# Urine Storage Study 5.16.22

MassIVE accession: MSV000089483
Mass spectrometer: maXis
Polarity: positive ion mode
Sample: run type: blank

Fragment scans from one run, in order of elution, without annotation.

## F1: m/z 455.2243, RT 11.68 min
mz[455.2297]=52 mz[453.2427]=61 mz[325.1640]=46 mz[297.1316]=55 mz[293.1322]=53 mz[267.1220]=67 mz[255.1174]=50 mz[251.1309]=51 mz[237.1068]=88 mz[209.0788]=62 mz[195.0959]=72 mz[193.0829]=88 mz[191.0697]=51 mz[181.0817]=100 mz[179.0678]=79 mz[123.0419]=46 mz[121.0621]=58

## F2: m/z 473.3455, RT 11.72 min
mz[473.3456]=100 mz[471.3299]=9 mz[209.0793]=5 mz[207.1002]=5 mz[197.0780]=6 mz[195.1019]=4 mz[181.0833]=7 mz[137.0577]=5 mz[123.0404]=13

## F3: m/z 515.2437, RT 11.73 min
mz[513.3179]=59 mz[267.1140]=41 mz[255.1154]=41 mz[251.0908]=47 mz[237.1077]=85 mz[221.1131]=40 mz[210.0831]=40 mz[209.0772]=65 mz[197.0772]=60 mz[195.1009]=66 mz[193.0861]=47 mz[181.0837]=71 mz[179.0662]=59 mz[123.0414]=100

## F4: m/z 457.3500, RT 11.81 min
mz[457.3513]=100 mz[325.1595]=6 mz[311.1495]=4 mz[255.1191]=5 mz[253.1023]=5 mz[237.1462]=4 mz[237.1094]=10 mz[209.0794]=9 mz[197.0784]=9 mz[193.0797]=5 mz[181.0851]=8 mz[179.1041]=6 mz[123.0413]=14

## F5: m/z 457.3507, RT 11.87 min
mz[457.3501]=100 mz[237.1131]=8 mz[181.0840]=11 mz[179.0716]=6 mz[163.0721]=8 mz[123.0419]=18

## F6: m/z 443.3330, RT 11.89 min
mz[443.3333]=100 mz[441.3075]=3 mz[255.1172]=5 mz[253.1061]=3 mz[237.1109]=7 mz[209.0752]=3 mz[197.0792]=3 mz[195.0979]=3 mz[181.0818]=4 mz[137.0528]=4 mz[123.0403]=7

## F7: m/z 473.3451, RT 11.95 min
mz[473.3446]=100 mz[471.3217]=5 mz[267.1232]=9 mz[251.1209]=5 mz[209.0816]=4 mz[207.1010]=4 mz[197.0799]=11 mz[181.0808]=4 mz[137.0545]=7 mz[123.0406]=9

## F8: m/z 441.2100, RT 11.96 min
mz[439.2286]=53 mz[295.1528]=44 mz[294.1323]=32 mz[281.1336]=34 mz[279.1102]=26 mz[267.1171]=37 mz[251.1266]=37 mz[237.1096]=39 mz[235.1314]=29 mz[209.0780]=49 mz[197.0783]=63 mz[195.1004]=29 mz[181.0832]=100 mz[137.0563]=38 mz[123.0387]=38 mz[121.0619]=27

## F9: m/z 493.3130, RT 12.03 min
mz[493.3126]=100 mz[491.3078]=18 mz[491.2618]=6 mz[323.1483]=6 mz[307.1492]=6 mz[293.1375]=6 mz[267.1194]=6 mz[249.1106]=7 mz[233.1130]=5 mz[209.0795]=8 mz[198.0785]=6 mz[195.0997]=8 mz[193.0873]=6 mz[123.0418]=8 mz[90.9758]=6

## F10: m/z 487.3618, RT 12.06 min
mz[487.3614]=100 mz[237.1105]=3 mz[226.9583]=4 mz[209.0812]=7 mz[197.0765]=6 mz[181.0869]=6 mz[158.9641]=3 mz[137.0558]=4 mz[123.0425]=5
